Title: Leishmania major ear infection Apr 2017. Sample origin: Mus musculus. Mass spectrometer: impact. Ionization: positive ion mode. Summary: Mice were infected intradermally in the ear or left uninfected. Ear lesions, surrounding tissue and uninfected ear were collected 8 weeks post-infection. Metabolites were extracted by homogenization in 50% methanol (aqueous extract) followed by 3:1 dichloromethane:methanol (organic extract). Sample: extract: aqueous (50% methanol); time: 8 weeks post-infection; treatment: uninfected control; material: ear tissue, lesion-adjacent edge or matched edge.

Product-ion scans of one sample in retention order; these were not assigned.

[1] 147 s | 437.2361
strong (30-100%): 84.0878, 129.1066, 437.2369. medium (5-30%): 83.0660, 84.0521, 86.1039, 91.0617, 110.0765, 112.0899, 116.0783, 119.0549, 120.0847, 132.0864, 136.0804, 139.0904, 147.0495, 159.0949, 164.0588, 167.0936, 171.1163, 185.1034, 199.1094, 209.0938, 215.1567, 242.1129, 259.1334, 294.0717. weak (0-5%): 85.0894, 88.0821, 109.0765, 130.0541, 205.1132, 211.1008, 323.1069, 339.1803, 379.1655.

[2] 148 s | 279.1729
strong (30-100%): 120.0871. medium (5-30%): 84.0516, 84.0874, 86.1023, 91.0611, 93.0742, 95.0567, 103.0598, 121.0907, 130.0694, 139.1190. weak (0-5%): 81.0767, 82.9544, 88.0263, 92.0560, 93.0921, 95.0920, 96.9908, 107.0559, 110.0726, 128.9799, 137.0232, 142.0822, 155.0095, 166.0966, 167.9156, 172.0721, 185.9252, 203.9439, 204.9404, 206.1154, 213.0164, 226.9356, 227.9801, 235.0054, 236.9539.

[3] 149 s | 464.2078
strong (30-100%): 76.0291, 83.0563, 84.0513, 84.0873, 86.1033, 93.0777, 116.0222, 120.0843, 136.0824, 139.1177, 162.0270, 179.0515, 308.0945. medium (5-30%): 79.0615, 81.0766, 85.0502, 87.1076, 95.0963, 97.0770, 102.0622, 102.0997, 103.0596, 110.0769, 121.0449, 129.1086, 130.0583, 131.0504, 142.0376, 144.0201, 144.9835, 196.1196, 233.0637, 247.1071, 254.1514, 369.1896, 431.1270.

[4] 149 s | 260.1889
strong (30-100%): 85.0348, 260.1875. medium (5-30%): 79.0656, 81.0770, 89.0681, 91.0607, 95.0553, 96.8796, 99.0491, 102.0789, 103.0129, 113.0504, 120.0864, 130.0708, 131.0037, 133.9677, 135.0518, 141.0732, 150.0695, 152.9097, 155.0520, 163.1117, 177.9682, 178.0386, 188.1200, 192.0130, 201.1205, 204.9437, 205.0785, 207.0741, 233.0953, 237.9530, 241.1558, 244.9364, 246.1855, 252.9776.

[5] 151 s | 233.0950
strong (30-100%): 130.0713. medium (5-30%): 86.1040, 87.0358, 103.0505, 110.9789, 114.9909, 116.0679, 130.0364, 131.0171, 143.0800, 153.0396, 164.0247, 167.0257, 167.0750, 175.0707, 186.0952, 188.9300, 188.9695, 204.9518, 208.9494, 211.1013, 220.0379, 226.9639, 228.9911. weak (0-5%): 84.0442, 97.0792, 98.9840, 120.0520, 134.9791, 165.0011, 168.9285, 174.9863, 191.9166, 216.9408.

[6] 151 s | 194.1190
strong (30-100%): 91.0611, 135.0502. medium (5-30%): 84.9652, 86.9975, 92.0652, 99.0037, 103.0613, 107.0561, 113.0431, 118.0408, 123.0989, 126.0885, 127.0629, 133.0176, 146.9812, 150.1000, 151.0510, 151.0964, 166.0253, 175.0296, 191.0961, 194.1194. weak (0-5%): 95.0908, 108.9944, 115.0618, 135.0979, 136.0537, 136.0737, 145.0381, 148.0430, 150.1362, 151.0760, 164.1036, 175.0706, 179.0240, 187.0276.

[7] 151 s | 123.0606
strong (30-100%): 80.0568, 123.0609. medium (5-30%): 78.0408, 96.0502, 97.0049, 99.0046, 99.9530, 104.0024, 105.0744, 111.0096. weak (0-5%): 82.9441, 84.9657, 95.0668, 98.0532, 106.0107, 120.0275.

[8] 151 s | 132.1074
strong (30-100%): 84.9669, 86.1041. medium (5-30%): 74.9856, 76.0262, 79.0054, 81.0035, 86.9399, 87.1104, 90.9523, 98.0384, 99.0084, 100.9503, 102.9777, 103.0620, 107.0190, 113.9689, 114.9998, 116.9753, 127.0024, 129.0456, 132.1058.

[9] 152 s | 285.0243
strong (30-100%): 92.0563, 108.0501. medium (5-30%): 80.0572, 110.0662, 120.0631, 130.0223, 156.0166. weak (0-5%): 79.0610, 81.0733, 84.9644, 85.0368, 88.9884, 93.0605, 94.0359, 105.0780, 109.0526, 119.0943, 120.0907, 129.9597, 132.0167, 133.0108, 141.0289, 145.1031, 152.1126, 157.0206, 162.0565, 166.0744, 173.0583, 194.0505, 199.0291, 215.1284, 230.0869, 232.9673, 241.0363, 263.9087, 285.0224.

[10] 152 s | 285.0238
strong (30-100%): 92.0561, 108.0507. medium (5-30%): 80.0570, 110.0667, 130.0218, 156.0162, 285.0227. weak (0-5%): 93.0594, 109.0523, 111.0703, 120.0639, 132.0168, 157.0208, 174.9958, 215.1291, 234.9527.

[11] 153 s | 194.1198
strong (30-100%): 91.0595, 107.0562, 194.1201. medium (5-30%): 92.0584, 95.0575, 97.0150, 117.0240, 118.0513, 121.0071, 132.9637, 135.0489, 138.0740, 144.9660, 147.0673, 149.1074, 150.1037, 150.9771, 154.1300, 154.9464, 163.0459, 165.0096, 168.9912, 169.0241, 171.0636, 171.9945, 177.0778, 186.9626, 188.9798.

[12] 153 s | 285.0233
strong (30-100%): 92.0562, 108.0505. medium (5-30%): 80.0564, 110.0665, 130.0224, 156.0168. weak (0-5%): 93.0603, 109.0532, 111.0697, 120.0617, 215.1284, 285.0218.

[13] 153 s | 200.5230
strong (30-100%): 74.9399, 106.9976, 108.0511, 158.9714, 174.9895, 176.9851. medium (5-30%): 79.0606, 81.0758, 82.0369, 84.0229, 84.0523, 89.9454, 95.0934, 98.9912, 99.0682, 107.0671, 109.0547, 123.1241, 124.0149, 139.0815, 140.1522, 146.1047, 153.0021, 157.9768, 165.0857, 168.0515, 171.1302, 173.0208, 174.0466, 175.0984, 187.0103, 187.0295, 189.0039, 190.1081, 193.1274, 194.9955.

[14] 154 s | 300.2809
strong (30-100%): 140.1509, 165.0907, 209.1552, 235.1720, 263.7326, 275.2040. medium (5-30%): 81.0789, 84.0546, 85.0169, 98.1011, 109.0722, 127.0784, 135.0889, 136.0677, 139.0788, 149.0699, 153.0959, 154.9454, 171.0685, 171.1315, 176.1012, 177.0921, 179.1070, 182.1611, 202.9554, 231.0561, 236.1741, 240.1118, 241.1700, 255.2084, 257.0831, 259.1719, 261.1908, 262.9329, 264.7417.

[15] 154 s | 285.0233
strong (30-100%): 92.0565, 108.0505. medium (5-30%): 80.0559, 110.0663, 130.0242, 156.0161. weak (0-5%): 85.0354, 93.0601, 94.0720, 109.0541, 111.0692, 120.0606, 132.0206, 157.0195, 158.0119.

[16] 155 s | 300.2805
strong (30-100%): 81.0784, 84.0871, 140.1474, 179.1136, 209.1503, 235.1691, 275.2023, 300.2824. medium (5-30%): 79.0602, 86.0147, 91.0630, 92.0649, 98.9928, 106.0438, 107.0540, 108.0731, 139.0220, 151.0735, 176.9301, 182.1599, 183.8662, 186.0928, 187.0150, 193.1215, 195.0728, 196.0263, 202.1126, 204.1727, 205.1223, 207.1228, 218.0804, 219.9258, 248.1989, 248.9432, 261.9136, 263.7423.

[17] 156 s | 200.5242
strong (30-100%): 158.9725, 176.9827, 186.9976, 194.9967. medium (5-30%): 74.9623, 79.0059, 79.0612, 92.0527, 97.0178, 97.0375, 100.0795, 105.9437, 108.0478, 116.9781, 121.0666, 122.9577, 128.9604, 129.0426, 135.0279, 140.9631, 145.8099, 153.0928, 153.9590, 156.9805, 159.9826, 164.0213, 165.0054, 172.9989, 175.9830, 177.0134, 177.9989, 178.9730, 186.1110, 187.0290, 193.1206, 196.9671.

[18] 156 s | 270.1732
strong (30-100%): 79.0608, 81.0761, 83.0561, 91.0631, 105.0500. medium (5-30%): 80.0626, 85.0408, 93.0755, 94.0797, 97.0156, 98.9839, 105.0718, 107.0536, 107.0910, 116.9914, 117.0769, 119.0918, 121.0409, 126.1019, 131.0946, 133.1069, 135.1200, 147.9634, 151.1161, 153.1336, 177.1287, 184.0760, 199.0627, 213.0890, 216.1480, 225.9883, 229.0774, 252.1721, 253.0391, 260.1197, 263.9211.

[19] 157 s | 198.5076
strong (30-100%): 174.9886, 176.9843, 194.9925. medium (5-30%): 74.9810, 81.0788, 91.0291, 94.0698, 97.0156, 100.0822, 105.0777, 111.0917, 114.0987, 116.0592, 121.0766, 123.1225, 124.0927, 124.9728, 125.9438, 130.0143, 135.9510, 139.0149, 140.9607, 142.0016, 150.0131, 152.0775, 154.9915, 156.9806, 157.0344, 159.0343, 161.0180, 164.0287, 168.0184, 172.9950, 179.9788, 193.9736, 196.0013.

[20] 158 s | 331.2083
strong (30-100%): 210.1885, 331.2121. medium (5-30%): 76.0301, 80.0226, 81.0768, 85.0904, 85.9672, 86.9958, 91.0611, 93.0760, 95.0936, 97.0164, 97.1077, 109.1137, 129.0703, 131.0727, 139.0455, 173.1341, 184.9663, 193.9521, 202.9719, 217.0263, 225.9626, 244.0713, 267.0680, 268.1711, 286.1848, 293.1479, 314.1413, 314.1771. weak (0-5%): 79.0638, 97.9422, 132.0074, 136.0709, 224.0981, 271.1743.

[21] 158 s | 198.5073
strong (30-100%): 125.0105, 174.9858. medium (5-30%): 81.0743, 84.0895, 86.0110, 88.9600, 93.0764, 95.0153, 102.9757, 104.0630, 105.0079, 105.0735, 106.9952, 107.0947, 111.0770, 113.0263, 114.9090, 120.9615, 128.9567, 135.0147, 135.9473, 150.9601, 153.0052, 154.9955, 156.9768, 158.9852, 164.0013, 165.0760, 173.0062, 175.9882, 176.0222, 176.9853, 187.0843, 192.9812, 194.9932, 196.0639.

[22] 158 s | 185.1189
strong (30-100%): 81.0766, 116.9758, 142.9909. medium (5-30%): 77.0128, 79.0630, 86.0112, 98.9932, 100.0359, 103.0125, 107.0931, 107.9571, 113.9896, 115.9751, 117.0151, 118.9762, 121.0707, 130.9697, 132.0564, 132.9758, 133.1053, 134.1529, 135.0758, 140.1096, 141.9723, 142.0737, 143.0602, 145.0537, 151.0933, 154.9900, 156.1108, 156.9817, 157.0207, 161.9219, 166.9627, 168.9867, 174.9922.

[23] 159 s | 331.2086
strong (30-100%): 331.2107. medium (5-30%): 76.0301, 79.0594, 81.0757, 83.0554, 86.0146, 86.1005, 86.9981, 88.0480, 91.0645, 93.0768, 95.0700, 95.0919, 97.0165, 105.0063, 106.0059, 109.1073, 119.0551, 131.0889, 137.0512, 147.1245, 173.0126, 177.0637, 184.0759, 185.0482, 210.1910, 211.8072, 234.1857, 240.1839, 251.1539, 257.0695, 260.9113, 268.1822, 274.0577, 314.1793, 329.2055.

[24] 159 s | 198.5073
strong (30-100%): 174.9792, 176.9838, 194.9932. medium (5-30%): 76.9347, 82.9927, 90.9539, 92.0567, 95.0148, 97.0131, 97.0692, 98.9863, 110.9839, 114.9798, 120.0288, 120.9628, 125.0089, 132.9949, 134.9886, 136.0466, 152.0045, 154.9518, 156.9672, 159.0387, 163.0287, 168.9672, 168.9895, 174.0131, 175.9752, 175.9935, 177.0243, 179.1222, 181.0432, 187.0351, 191.0443, 192.0261, 194.7986.

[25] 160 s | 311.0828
strong (30-100%): 92.0565, 108.0508, 156.0151, 156.0813, 311.0819. medium (5-30%): 80.0566, 85.0362, 99.0607, 110.0661, 126.0702, 127.0578, 141.0593, 154.0646, 155.0722, 173.0621, 218.0247, 230.0825, 245.1077. weak (0-5%): 81.0530, 82.0413, 89.0777, 93.0610, 109.0514, 111.0304, 120.0616, 124.0524, 125.0609, 145.0704, 147.0820, 157.0160, 157.0517, 157.0801, 182.0847, 219.0290, 229.0780, 277.1428.

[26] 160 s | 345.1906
strong (30-100%): 273.1759, 345.1858. medium (5-30%): 77.0113, 91.0610, 92.0491, 95.0603, 125.0521, 138.9964, 145.0831, 153.0047, 153.0680, 155.0411, 183.1207, 189.0506, 189.1528, 191.9925, 192.8933, 198.9498, 200.9600, 210.0031, 216.9791, 223.0337, 225.1242, 230.9371, 244.1171, 248.0711, 254.0081, 259.0673, 269.9469, 273.0781, 273.1443, 277.1136, 301.8985, 308.9086, 329.0614, 343.2544.

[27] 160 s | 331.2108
strong (30-100%): 85.0165, 93.0771, 94.0440, 96.0559, 97.0188, 98.9909, 120.0848, 121.0064, 128.0325, 132.0188, 132.0797, 144.9961, 154.9607, 160.9083, 166.0092, 167.0587, 178.0322, 187.0028, 187.9965, 190.9661, 202.9741, 215.0326, 237.1167, 239.0261, 244.0006, 249.9905, 253.2271, 256.0783, 260.9165, 268.1729, 281.0701, 292.0947, 311.0880, 314.1541, 329.1009, 329.1935.

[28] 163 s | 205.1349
strong (30-100%): 205.1358. medium (5-30%): 178.1228. weak (0-5%): 84.0461, 84.9673, 97.0119, 107.0679, 110.0660, 115.0623, 132.0866, 133.0700, 136.9519, 140.0211, 147.0743, 156.9775, 162.0620, 163.0474, 170.0566, 172.0874, 174.9715, 174.9923, 176.9473, 177.0707, 187.0278, 188.0801, 196.1355.

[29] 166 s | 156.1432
strong (30-100%): 86.0115, 95.0148. medium (5-30%): 77.0116, 83.0667, 84.9674, 85.8859, 92.0570, 93.0427, 93.9637, 95.0729, 97.0026, 107.0216, 107.0797, 120.9851, 122.0274, 122.0689, 130.0101, 130.0772, 131.0526, 133.9777, 135.9722, 138.9370, 140.0528, 141.0145, 142.9851, 144.0468, 151.0792.

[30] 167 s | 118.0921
strong (30-100%): 118.0918. medium (5-30%): 92.0594, 94.9972, 97.0012, 103.0581, 112.9607, 113.0250.

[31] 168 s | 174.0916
strong (30-100%): 95.0160. medium (5-30%): 77.0125, 79.0277, 81.0009, 81.0413, 82.0722, 83.0819, 86.0119, 87.0260, 93.0461, 95.0378, 97.0201, 98.0223, 98.1016, 99.0107, 100.0291, 104.0211, 107.0463, 108.9920, 113.9863, 116.0830, 122.0261, 122.9578, 123.0479, 124.0351, 124.9641, 127.0047, 130.0134, 130.1033, 132.0076, 134.0758, 141.0122, 144.0353, 149.0279, 150.0148, 151.0768.

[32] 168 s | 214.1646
strong (30-100%): 79.0283, 84.9666. medium (5-30%): 75.0330, 79.0622, 81.0752, 83.0819, 83.0965, 92.9887, 93.0443, 95.0225, 97.1081, 97.9967, 98.0426, 102.9786, 108.0511, 109.1163, 110.0763, 111.0419, 120.9878, 125.0259, 127.0381, 141.0540, 148.9458, 155.0069, 156.0137, 164.9529, 167.9245, 170.9602, 173.1436, 174.9932, 184.9676, 188.9315, 191.9465, 192.0344, 203.9437, 212.0532.

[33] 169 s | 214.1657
strong (30-100%): 79.0284, 84.9668. medium (5-30%): 74.9822, 77.0092, 79.0565, 84.0520, 88.9986, 95.0209, 98.9934, 101.0751, 102.9759, 103.1344, 109.1086, 110.0813, 110.9825, 111.8522, 117.0207, 117.0790, 119.0149, 120.9597, 120.9841, 131.0851, 154.0991, 163.9644, 165.0144, 166.0893, 174.1391, 180.9756, 183.1051, 185.1148, 194.9964, 196.1214, 200.9557, 203.9411, 208.9465, 210.8604.

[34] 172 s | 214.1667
strong (30-100%): 79.0289, 84.9672, 95.0939, 214.1656. medium (5-30%): 75.0340, 77.0122, 81.0771, 83.0356, 96.0233, 97.0713, 98.0026, 102.0435, 120.9866, 123.0851, 123.1240, 125.9913, 128.9838, 129.0554, 131.0658, 133.9309, 137.1024, 144.0013, 154.1732, 155.1288, 159.1198, 168.9654, 170.9628, 172.1375, 173.1447, 174.9771, 184.9643, 189.0082, 194.9595, 194.9960, 201.0426, 202.0291.

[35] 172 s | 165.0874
strong (30-100%): 84.9669. medium (5-30%): 74.9416, 77.0059, 79.0303, 80.0330, 83.0234, 90.9550, 93.0622, 94.9496, 95.0151, 102.9754, 104.0025, 104.0219, 115.9756, 119.9778, 121.0947, 121.1107, 122.0637, 125.9992, 127.0641, 132.0528, 132.9677, 135.0701, 140.0359, 142.0727, 142.9864. weak (0-5%): 110.0622, 148.0424.

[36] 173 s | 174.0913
strong (30-100%): 95.0161. medium (5-30%): 79.0268, 80.9987, 86.0114, 89.0233, 90.0190, 97.0117, 97.0365, 99.0127, 102.0230, 104.0217, 107.0329, 121.0475, 122.0300, 127.0026, 132.0089, 133.0174, 133.0658, 135.0105, 137.0105, 138.1333, 142.9891, 148.9613, 148.9988, 150.0260, 151.0729. weak (0-5%): 77.0034, 84.9665, 86.9824, 100.0824, 106.0289, 111.0131, 124.9940, 169.0276, 171.0059.

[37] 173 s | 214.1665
strong (30-100%): 79.0291, 84.9668. medium (5-30%): 75.0345, 77.0150, 81.0744, 83.0900, 84.0898, 90.9543, 93.0425, 93.0770, 95.0040, 97.0158, 102.9788, 109.0671, 109.1063, 113.0507, 115.0637, 117.0790, 134.0878, 138.9968, 139.1164, 145.0753, 146.0031, 147.0619, 148.9470, 149.1127, 153.0015, 157.0087, 174.0497, 176.9448, 183.0160, 187.9578, 191.1503, 192.9192, 205.0158, 207.0361.

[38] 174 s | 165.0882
strong (30-100%): 84.9681, 95.0166, 102.9769. medium (5-30%): 91.0608, 94.9487, 102.9627, 103.0169, 116.0209, 116.9762, 120.9834, 123.0693, 124.9819, 130.0229, 130.0530, 142.9882, 143.9993, 147.1188, 148.0399, 149.1021.

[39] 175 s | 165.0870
strong (30-100%): 84.9662. medium (5-30%): 79.0250, 95.0159, 96.0135, 100.9780, 102.9765, 107.0666, 110.0275, 113.0295, 115.9719, 116.9715, 118.9698, 119.0925, 120.0901, 120.9853, 124.0915, 133.0323, 133.9893, 138.9970, 142.9882, 144.0016, 152.9924. weak (0-5%): 94.0700, 104.9141, 117.0657, 124.9790, 136.0869.

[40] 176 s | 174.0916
strong (30-100%): 95.0149. medium (5-30%): 76.9772, 77.0057, 79.0058, 86.0097, 86.0839, 90.9108, 93.0157, 95.0666, 98.0194, 114.0049, 116.9738, 118.9872, 120.9727, 122.0251, 128.0752, 134.9837, 143.0749, 150.0206, 159.0253. weak (0-5%): 81.0770, 86.9519, 86.9701, 87.0117, 88.0203, 102.0101, 104.0125, 106.0343, 118.9497, 123.0449, 130.9840, 132.9686, 133.0810, 134.0728, 142.0689, 171.0116.
